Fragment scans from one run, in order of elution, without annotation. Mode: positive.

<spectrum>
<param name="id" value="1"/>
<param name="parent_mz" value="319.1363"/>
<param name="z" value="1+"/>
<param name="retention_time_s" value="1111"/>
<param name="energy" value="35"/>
<mz_array>157.1539 185.1224</mz_array>
<intensity_array>1.000 0.049</intensity_array>
</spectrum>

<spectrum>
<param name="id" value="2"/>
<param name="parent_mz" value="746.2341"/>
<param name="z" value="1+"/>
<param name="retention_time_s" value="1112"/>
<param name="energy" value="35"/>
<mz_array>261.0380 269.0609 287.1228 304.9164 311.0255 370.3453 371.0533 389.1597 396.8840 406.7315 415.0653 417.0136 450.9799 548.9691 562.8411 580.9603 657.0425 674.4149 692.9927 710.6218 728.1614</mz_array>
<intensity_array>1.000 0.027 0.039 0.031 0.070 0.031 0.073 0.062 0.041 0.089 0.041 0.051 0.090 0.072 0.064 0.022 0.031 0.060 0.023 0.143 0.043</intensity_array>
</spectrum>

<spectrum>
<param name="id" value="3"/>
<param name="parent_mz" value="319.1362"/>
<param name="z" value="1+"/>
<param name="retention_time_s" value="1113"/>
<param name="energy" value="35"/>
<mz_array>157.0692 165.1224 175.0772 185.1051</mz_array>
<intensity_array>1.000 0.042 0.028 0.050</intensity_array>
</spectrum>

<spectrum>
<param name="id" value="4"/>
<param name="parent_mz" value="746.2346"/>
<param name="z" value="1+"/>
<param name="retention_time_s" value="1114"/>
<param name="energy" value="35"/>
<mz_array>251.0949 260.9978 269.0080 287.1575 302.8128 304.9075 311.0786 322.1037 370.8240 378.9535 389.0123 397.0005 406.8683 414.9054 416.9025 450.8884 516.9272 548.9559 562.7850 580.8218 656.6124 674.6539 692.4008 709.8372 710.6445 728.0302</mz_array>
<intensity_array>0.023 1.000 0.043 0.070 0.030 0.023 0.090 0.032 0.091 0.024 0.052 0.044 0.080 0.051 0.049 0.110 0.033 0.072 0.068 0.032 0.030 0.045 0.037 0.026 0.151 0.047</intensity_array>
</spectrum>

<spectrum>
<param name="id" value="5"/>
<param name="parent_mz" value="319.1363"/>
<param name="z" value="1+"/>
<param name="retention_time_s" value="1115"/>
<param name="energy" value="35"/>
<mz_array>157.1543 165.1416 175.0995 185.0837 197.0625 199.0907 301.1410</mz_array>
<intensity_array>1.000 0.120 0.117 0.065 0.030 0.032 0.029</intensity_array>
</spectrum>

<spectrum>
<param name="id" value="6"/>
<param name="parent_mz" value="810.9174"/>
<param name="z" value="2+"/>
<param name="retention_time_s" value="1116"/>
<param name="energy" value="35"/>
<mz_array>308.2110 665.8510 666.5077 671.0834 680.0366 681.0267 722.6442 727.7143 728.4923 736.5967 737.4507 788.1177 792.7592 793.4008 794.0598 801.6579 994.4393 1065.4479 1066.4934 1164.5233 1165.5510 1221.5266 1222.5914</mz_array>
<intensity_array>0.027 0.096 0.065 0.021 0.515 0.060 0.158 0.051 0.020 1.000 0.076 0.188 0.030 0.056 0.029 0.028 0.047 0.073 0.046 0.166 0.089 0.080 0.047</intensity_array>
</spectrum>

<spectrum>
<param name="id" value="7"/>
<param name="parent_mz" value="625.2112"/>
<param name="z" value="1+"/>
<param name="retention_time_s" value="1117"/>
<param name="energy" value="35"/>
<mz_array>265.9897 351.1405 363.2363 365.2916 381.1361 413.2131 463.2060 464.2205 505.1852 535.2675 577.2280 595.2512 607.2936</mz_array>
<intensity_array>0.021 0.051 0.043 0.023 0.041 0.049 1.000 0.031 0.059 0.071 0.032 0.061 0.165</intensity_array>
</spectrum>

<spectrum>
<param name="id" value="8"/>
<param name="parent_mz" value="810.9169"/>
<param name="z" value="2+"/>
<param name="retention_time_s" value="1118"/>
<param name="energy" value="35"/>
<mz_array>308.2949 666.0457 680.0750 680.9731 722.6166 723.4904 727.6053 736.5922 737.4112 788.1187 788.9955 793.0522 793.8683 801.7372 994.4470 1065.4729 1066.5024 1164.5154 1165.5608 1221.5300 1222.5967</mz_array>
<intensity_array>0.029 0.135 0.534 0.053 0.135 0.026 0.043 1.000 0.118 0.205 0.024 0.059 0.039 0.038 0.036 0.079 0.037 0.173 0.106 0.069 0.041</intensity_array>
</spectrum>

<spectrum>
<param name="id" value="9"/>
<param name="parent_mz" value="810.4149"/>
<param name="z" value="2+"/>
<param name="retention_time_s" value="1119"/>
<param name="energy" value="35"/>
<mz_array>308.3055 456.2817 538.2901 666.0696 680.0450 681.0134 722.3740 723.0405 727.6503 736.5842 737.4600 787.8397 788.6423 793.2170 794.0788 801.7012 994.4427 1065.4363 1066.4395 1164.4987 1165.5354 1166.5946 1221.5421 1222.5442</mz_array>
<intensity_array>0.024 0.021 0.024 0.116 0.553 0.056 0.079 0.065 0.032 1.000 0.081 0.091 0.104 0.068 0.028 0.046 0.034 0.081 0.026 0.187 0.091 0.021 0.073 0.044</intensity_array>
</spectrum>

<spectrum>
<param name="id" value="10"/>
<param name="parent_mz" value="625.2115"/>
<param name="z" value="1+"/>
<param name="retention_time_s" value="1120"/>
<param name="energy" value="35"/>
<mz_array>351.1646 363.1461 365.2944 381.1462 413.3333 463.1840 464.1925 505.1555 535.1991 577.1911 595.2734 607.2533</mz_array>
<intensity_array>0.049 0.045 0.022 0.035 0.052 1.000 0.032 0.066 0.061 0.031 0.055 0.164</intensity_array>
</spectrum>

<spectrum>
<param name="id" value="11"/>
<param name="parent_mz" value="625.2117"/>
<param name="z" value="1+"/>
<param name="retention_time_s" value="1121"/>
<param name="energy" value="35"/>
<mz_array>351.1412 363.1404 365.1788 381.2832 413.2680 415.2930 463.1943 464.2686 505.2740 533.1652 535.1816 577.2477 595.2460 607.3081</mz_array>
<intensity_array>0.044 0.041 0.020 0.031 0.053 0.021 1.000 0.035 0.065 0.025 0.063 0.032 0.057 0.156</intensity_array>
</spectrum>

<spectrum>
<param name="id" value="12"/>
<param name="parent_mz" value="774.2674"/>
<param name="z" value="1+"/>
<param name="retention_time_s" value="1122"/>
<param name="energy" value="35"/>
<mz_array>319.1665 337.0803 375.3162 379.0587 397.0007 399.9935 419.1396 420.1459 428.0117 469.4178 481.2378 499.2184 553.4437 558.3204 559.0269 568.8266 576.2438 576.8645 593.0948 594.2204 599.1369 600.0369 612.0067 615.4961 616.6136 643.0629 658.5115 661.0628 676.0002 708.0613 715.3882 720.8919 738.7011 753.9007 755.5724 756.3026</mz_array>
<intensity_array>0.580 0.249 0.036 0.129 0.515 0.039 0.067 0.103 0.037 0.042 0.214 0.328 0.055 0.254 0.906 0.036 0.108 0.686 0.064 0.230 0.073 0.101 0.061 0.046 0.038 0.042 0.038 0.055 0.076 0.047 0.048 1.000 0.347 0.054 0.041 0.170</intensity_array>
</spectrum>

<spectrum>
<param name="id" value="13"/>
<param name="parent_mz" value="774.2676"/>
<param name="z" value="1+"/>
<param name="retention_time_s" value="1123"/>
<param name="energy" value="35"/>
<mz_array>319.1534 337.1054 368.8353 379.1777 397.0476 418.9512 470.1681 481.1918 499.1463 548.2945 550.2988 553.7329 558.2176 558.8784 576.1297 576.8405 586.2906 588.5497 593.1796 594.2559 599.9884 606.0433 621.2553 675.3268 676.5308 677.6450 712.1452 714.1741 720.9318 730.4831 736.9401 738.3111 738.9755 746.4188 755.8397 756.4495</mz_array>
<intensity_array>0.578 0.226 0.057 0.092 0.705 0.085 0.084 0.273 0.440 0.038 0.052 0.063 0.254 1.000 0.238 0.468 0.059 0.050 0.093 0.258 0.128 0.044 0.036 0.051 0.048 0.037 0.039 0.037 0.927 0.032 0.033 0.181 0.293 0.051 0.083 0.147</intensity_array>
</spectrum>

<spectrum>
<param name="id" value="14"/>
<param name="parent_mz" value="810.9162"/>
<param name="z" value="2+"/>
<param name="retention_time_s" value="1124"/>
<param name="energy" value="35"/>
<mz_array>308.2750 456.2088 665.8859 666.5107 671.2942 679.7957 680.4705 722.6310 727.6279 736.5803 737.4451 787.8750 788.5324 793.1815 793.9811 801.6369 994.4383 1065.4583 1066.4968 1164.5090 1165.5634 1221.5574 1222.5813</mz_array>
<intensity_array>0.024 0.022 0.096 0.075 0.022 0.323 0.255 0.148 0.044 1.000 0.082 0.110 0.101 0.085 0.038 0.040 0.050 0.086 0.034 0.197 0.101 0.074 0.040</intensity_array>
</spectrum>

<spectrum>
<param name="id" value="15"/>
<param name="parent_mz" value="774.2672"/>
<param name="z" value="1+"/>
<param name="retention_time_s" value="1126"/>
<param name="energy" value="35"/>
<mz_array>236.9960 275.3227 319.2019 337.0820 379.1259 396.9462 399.1999 414.8666 419.1337 420.1236 427.0538 481.1838 499.1520 558.7191 565.6315 576.2670 576.9417 579.0837 581.2248 586.7374 593.1860 594.1644 599.2453 600.2057 611.6176 618.2047 643.2631 675.1503 676.2134 687.4943 720.2138 720.9990 738.3119 738.9205 755.2547 756.2365</mz_array>
<intensity_array>0.032 0.035 0.306 0.248 0.107 0.514 0.099 0.086 0.061 0.042 0.058 0.245 0.282 1.000 0.033 0.148 0.451 0.034 0.048 0.040 0.243 0.188 0.136 0.084 0.038 0.042 0.081 0.087 0.046 0.039 0.235 0.597 0.267 0.269 0.087 0.189</intensity_array>
</spectrum>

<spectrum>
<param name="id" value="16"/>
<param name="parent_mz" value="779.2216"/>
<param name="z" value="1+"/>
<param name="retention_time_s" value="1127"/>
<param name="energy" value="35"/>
<mz_array>437.2105 455.1196 599.1987 617.1771</mz_array>
<intensity_array>0.061 0.041 1.000 0.936</intensity_array>
</spectrum>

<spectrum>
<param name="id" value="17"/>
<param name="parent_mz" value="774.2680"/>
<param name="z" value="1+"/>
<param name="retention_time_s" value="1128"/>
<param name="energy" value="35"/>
<mz_array>319.1337 337.1089 355.0116 369.1772 379.1739 396.9526 398.3522 399.2270 414.7253 419.1964 472.9703 481.2687 496.1833 498.9983 549.0226 558.7116 571.3607 576.2087 576.9016 579.0401 579.7703 586.1823 592.7257 593.3958 594.1959 599.2648 600.1646 621.1676 626.0582 643.1628 675.1555 720.8640 728.0128 738.0255 738.7513 755.9207</mz_array>
<intensity_array>0.510 0.326 0.081 0.108 0.192 0.654 0.080 0.145 0.174 0.101 0.066 0.367 0.077 0.285 0.067 1.000 0.062 0.237 0.815 0.066 0.058 0.084 0.097 0.275 0.233 0.097 0.135 0.108 0.090 0.091 0.089 0.967 0.062 0.164 0.477 0.340</intensity_array>
</spectrum>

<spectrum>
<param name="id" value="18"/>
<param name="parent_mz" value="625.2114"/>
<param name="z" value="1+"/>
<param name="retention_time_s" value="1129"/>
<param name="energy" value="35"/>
<mz_array>351.1744 363.1787 365.1460 381.1959 413.2888 463.1911 464.2808 505.1678 535.1864 577.2406 595.2059 607.2516</mz_array>
<intensity_array>0.060 0.046 0.025 0.030 0.034 1.000 0.034 0.074 0.068 0.032 0.056 0.119</intensity_array>
</spectrum>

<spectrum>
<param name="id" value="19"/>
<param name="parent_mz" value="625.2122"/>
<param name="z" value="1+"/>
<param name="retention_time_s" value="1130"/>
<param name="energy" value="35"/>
<mz_array>351.2269 363.2313 381.2630 413.3802 463.1639 464.2438 505.1959 535.2509 577.1772 595.2525 607.2670</mz_array>
<intensity_array>0.042 0.043 0.033 0.030 1.000 0.026 0.072 0.061 0.028 0.059 0.110</intensity_array>
</spectrum>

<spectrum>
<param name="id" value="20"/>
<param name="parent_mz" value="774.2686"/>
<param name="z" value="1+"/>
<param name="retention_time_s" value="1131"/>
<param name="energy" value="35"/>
<mz_array>319.1213 337.1641 355.1707 379.0978 396.9349 398.1458 399.2803 414.7654 419.2358 420.3873 479.0662 481.1573 499.1664 549.1994 558.0385 558.8735 575.3616 576.2045 576.8318 579.3722 580.1707 586.0704 587.0667 592.2936 593.2410 594.2880 599.3592 600.0535 643.3011 676.4315 720.7883 737.6609 738.5211 739.1892 755.2217 756.1866</mz_array>
<intensity_array>0.566 0.215 0.045 0.127 0.646 0.051 0.085 0.070 0.043 0.045 0.072 0.241 0.351 0.047 0.155 0.866 0.070 0.173 0.564 0.039 0.050 0.130 0.110 0.040 0.105 0.082 0.077 0.116 0.101 0.046 1.000 0.071 0.347 0.162 0.063 0.163</intensity_array>
</spectrum>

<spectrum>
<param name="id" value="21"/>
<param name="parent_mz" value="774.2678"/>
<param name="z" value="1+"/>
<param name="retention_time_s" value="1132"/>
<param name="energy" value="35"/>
<mz_array>307.1325 319.1498 337.0317 369.1678 379.1378 396.9256 398.0439 399.1792 414.9216 427.1520 481.2666 499.1394 558.0230 558.8770 576.2496 576.9506 585.3268 586.2234 593.2232 594.1551 599.1605 600.1761 612.3228 633.9279 642.9728 654.2183 675.1403 676.3931 687.5386 720.3998 721.0235 730.3041 738.6483 746.2202 755.2542 756.3024</mz_array>
<intensity_array>0.034 0.459 0.190 0.033 0.115 0.592 0.106 0.057 0.069 0.045 0.316 0.407 0.109 1.000 0.168 0.514 0.052 0.183 0.083 0.085 0.033 0.066 0.033 0.038 0.033 0.033 0.051 0.038 0.051 0.195 0.838 0.033 0.281 0.029 0.049 0.117</intensity_array>
</spectrum>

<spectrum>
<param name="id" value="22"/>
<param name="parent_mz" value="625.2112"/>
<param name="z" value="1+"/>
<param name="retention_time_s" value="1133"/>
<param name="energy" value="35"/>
<mz_array>351.1370 363.2237 365.1945 381.1612 413.3458 433.1698 463.2010 505.1914 535.2205 577.2612 595.2308 607.2663</mz_array>
<intensity_array>0.051 0.040 0.023 0.032 0.042 0.021 1.000 0.073 0.059 0.033 0.058 0.136</intensity_array>
</spectrum>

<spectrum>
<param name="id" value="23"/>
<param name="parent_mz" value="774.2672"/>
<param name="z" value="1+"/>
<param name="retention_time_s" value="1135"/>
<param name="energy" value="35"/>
<mz_array>319.1902 337.0533 379.1127 397.1108 398.2000 399.1984 400.1266 414.6688 428.1157 479.1185 481.1633 496.0963 498.5825 499.2447 504.7461 547.3743 553.5231 558.1414 558.8288 576.3613 577.0154 585.3964 586.2344 593.0275 594.1055 599.2624 612.0783 643.1712 661.1895 675.1742 720.3788 721.0568 738.5936 739.2910 746.3550 756.0573</mz_array>
<intensity_array>0.495 0.178 0.067 0.453 0.089 0.078 0.050 0.036 0.032 0.090 0.232 0.048 0.041 0.368 0.039 0.045 0.046 0.122 1.000 0.109 0.394 0.045 0.099 0.062 0.102 0.036 0.035 0.062 0.039 0.040 0.225 0.701 0.178 0.077 0.032 0.125</intensity_array>
</spectrum>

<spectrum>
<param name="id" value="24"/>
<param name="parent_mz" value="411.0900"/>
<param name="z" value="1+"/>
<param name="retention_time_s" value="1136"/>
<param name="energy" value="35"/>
<mz_array>185.0656 203.0454 205.1139 231.1103 249.1132 367.0921 393.0860</mz_array>
<intensity_array>0.390 0.388 0.101 0.319 1.000 0.187 0.130</intensity_array>
</spectrum>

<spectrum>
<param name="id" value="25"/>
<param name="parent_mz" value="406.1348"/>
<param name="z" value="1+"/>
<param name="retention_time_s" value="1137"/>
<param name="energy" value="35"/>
<mz_array>191.0808 209.0981 226.9709 388.1025 388.7230</mz_array>
<intensity_array>0.076 0.556 1.000 0.039 0.062</intensity_array>
</spectrum>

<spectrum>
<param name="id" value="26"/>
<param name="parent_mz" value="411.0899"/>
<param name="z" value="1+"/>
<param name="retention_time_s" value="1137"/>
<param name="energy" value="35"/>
<mz_array>185.1113 203.0417 205.1148 231.1290 249.0524 367.1593 393.0763</mz_array>
<intensity_array>0.356 0.360 0.098 0.296 1.000 0.170 0.097</intensity_array>
</spectrum>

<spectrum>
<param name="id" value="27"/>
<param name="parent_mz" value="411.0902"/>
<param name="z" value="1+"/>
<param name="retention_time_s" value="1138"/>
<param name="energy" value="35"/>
<mz_array>185.1226 203.1502 205.0534 231.1117 249.0912 367.1491 393.0908</mz_array>
<intensity_array>0.346 0.348 0.097 0.301 1.000 0.189 0.117</intensity_array>
</spectrum>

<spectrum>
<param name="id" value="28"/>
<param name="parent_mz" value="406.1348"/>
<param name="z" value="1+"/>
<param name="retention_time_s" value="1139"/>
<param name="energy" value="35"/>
<mz_array>191.0900 209.0878 227.0280 388.7761</mz_array>
<intensity_array>0.069 0.549 1.000 0.068</intensity_array>
</spectrum>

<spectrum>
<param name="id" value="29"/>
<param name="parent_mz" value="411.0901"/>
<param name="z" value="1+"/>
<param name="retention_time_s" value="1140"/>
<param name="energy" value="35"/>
<mz_array>185.0806 203.1187 205.1211 231.0269 249.0189 367.0596 393.1006</mz_array>
<intensity_array>0.388 0.358 0.099 0.283 1.000 0.187 0.089</intensity_array>
</spectrum>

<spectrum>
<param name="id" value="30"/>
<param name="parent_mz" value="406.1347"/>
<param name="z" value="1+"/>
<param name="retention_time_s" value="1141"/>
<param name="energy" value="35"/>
<mz_array>163.0146 191.0884 209.1150 226.9259 387.9342 388.7360</mz_array>
<intensity_array>0.021 0.073 0.520 1.000 0.024 0.070</intensity_array>
</spectrum>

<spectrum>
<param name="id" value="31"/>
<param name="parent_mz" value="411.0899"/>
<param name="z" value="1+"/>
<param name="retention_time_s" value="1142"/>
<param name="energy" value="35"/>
<mz_array>185.1686 203.0439 205.0506 231.0665 249.1531 367.1712 393.1573</mz_array>
<intensity_array>0.378 0.418 0.115 0.292 1.000 0.169 0.110</intensity_array>
</spectrum>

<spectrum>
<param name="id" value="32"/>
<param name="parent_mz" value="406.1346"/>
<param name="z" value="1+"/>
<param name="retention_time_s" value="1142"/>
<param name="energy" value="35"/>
<mz_array>163.1127 191.1183 209.0284 226.9597</mz_array>
<intensity_array>0.026 0.069 0.557 1.000</intensity_array>
</spectrum>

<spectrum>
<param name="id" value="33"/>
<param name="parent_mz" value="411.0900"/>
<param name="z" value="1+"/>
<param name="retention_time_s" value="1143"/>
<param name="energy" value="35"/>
<mz_array>185.1438 203.0708 205.0744 231.0486 249.0498 367.0984 393.0709</mz_array>
<intensity_array>0.340 0.371 0.102 0.299 1.000 0.154 0.108</intensity_array>
</spectrum>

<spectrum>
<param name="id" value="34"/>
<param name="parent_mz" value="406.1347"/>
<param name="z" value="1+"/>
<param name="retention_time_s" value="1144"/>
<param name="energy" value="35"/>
<mz_array>163.1476 190.9815 209.0368 226.9481 388.7456</mz_array>
<intensity_array>0.024 0.072 0.565 1.000 0.068</intensity_array>
</spectrum>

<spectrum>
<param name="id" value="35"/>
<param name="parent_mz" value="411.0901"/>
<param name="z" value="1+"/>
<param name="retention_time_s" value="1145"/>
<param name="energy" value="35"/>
<mz_array>185.0582 203.1272 205.1119 231.0855 249.1069 367.0788 393.0685</mz_array>
<intensity_array>0.389 0.374 0.096 0.309 1.000 0.160 0.105</intensity_array>
</spectrum>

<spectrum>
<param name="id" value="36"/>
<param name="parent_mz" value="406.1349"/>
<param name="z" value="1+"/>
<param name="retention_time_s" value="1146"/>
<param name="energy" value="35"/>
<mz_array>162.9976 191.0737 209.0093 227.1461</mz_array>
<intensity_array>0.026 0.090 0.714 1.000</intensity_array>
</spectrum>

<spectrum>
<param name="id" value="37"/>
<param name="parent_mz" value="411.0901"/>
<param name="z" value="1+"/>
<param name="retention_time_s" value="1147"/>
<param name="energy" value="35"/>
<mz_array>185.0270 203.0836 205.1312 231.0384 249.0278 367.1100 393.1150</mz_array>
<intensity_array>0.347 0.347 0.094 0.323 1.000 0.162 0.117</intensity_array>
</spectrum>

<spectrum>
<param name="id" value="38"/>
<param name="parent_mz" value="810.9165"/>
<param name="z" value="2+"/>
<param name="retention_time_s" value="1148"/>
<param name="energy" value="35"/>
<mz_array>308.1782 666.1265 671.2173 680.0291 680.9547 722.6023 727.6779 736.5848 737.4719 788.0822 788.9711 793.2519 793.9678 801.6584 994.5190 1065.4648 1066.4731 1164.5278 1165.5510 1166.6094 1221.5503 1222.5426</mz_array>
<intensity_array>0.026 0.151 0.021 0.516 0.052 0.154 0.053 1.000 0.088 0.187 0.020 0.102 0.035 0.030 0.032 0.074 0.051 0.171 0.088 0.024 0.068 0.047</intensity_array>
</spectrum>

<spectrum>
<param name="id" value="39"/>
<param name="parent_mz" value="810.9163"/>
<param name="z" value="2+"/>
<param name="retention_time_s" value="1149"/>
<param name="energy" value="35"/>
<mz_array>665.8271 666.4828 679.7977 680.5002 722.3690 723.0659 727.7193 736.5656 737.4775 787.8624 788.4715 793.2347 793.9993 801.6561 994.4529 995.4476 1065.5060 1066.5015 1164.5107 1165.5267 1221.5511 1222.5720</mz_array>
<intensity_array>0.071 0.071 0.281 0.268 0.062 0.066 0.051 1.000 0.075 0.106 0.087 0.084 0.038 0.034 0.035 0.023 0.086 0.040 0.159 0.095 0.073 0.041</intensity_array>
</spectrum>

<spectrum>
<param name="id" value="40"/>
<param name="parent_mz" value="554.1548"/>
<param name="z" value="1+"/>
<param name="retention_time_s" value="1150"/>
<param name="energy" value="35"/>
<mz_array>175.1256 193.1276 208.8656 235.0372 253.0848 329.9981 336.9922 338.0690 356.1377 374.0445 379.1531 396.3841 397.0565 426.0922 457.2377 460.8170 466.3868 468.3938 473.6851 474.4011 489.9661 491.0751 504.7045 508.0599 508.9482 510.2797 518.3267 520.2039 527.6627 528.5145 533.4606 534.0854 536.0377 538.5746 542.0259 547.5887</mz_array>
<intensity_array>0.186 0.136 0.093 0.650 0.310 0.122 0.126 0.101 0.624 1.000 0.125 0.110 0.219 0.249 0.226 0.119 0.083 0.112 0.086 0.088 0.156 0.283 0.148 0.104 0.093 0.111 0.119 0.140 0.102 0.093 0.150 0.128 0.283 0.205 0.397 0.606</intensity_array>
</spectrum>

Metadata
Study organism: Eucommia ulmoides
MS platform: LTQ-FT (Thermo Fisher Scientific)
Run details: tissue: leaf; organism: Eucommia ulmoides; isolate: KDRI2022_SE33_EU0001
Project: Eucommia ulmoides leaf metabolite analysis
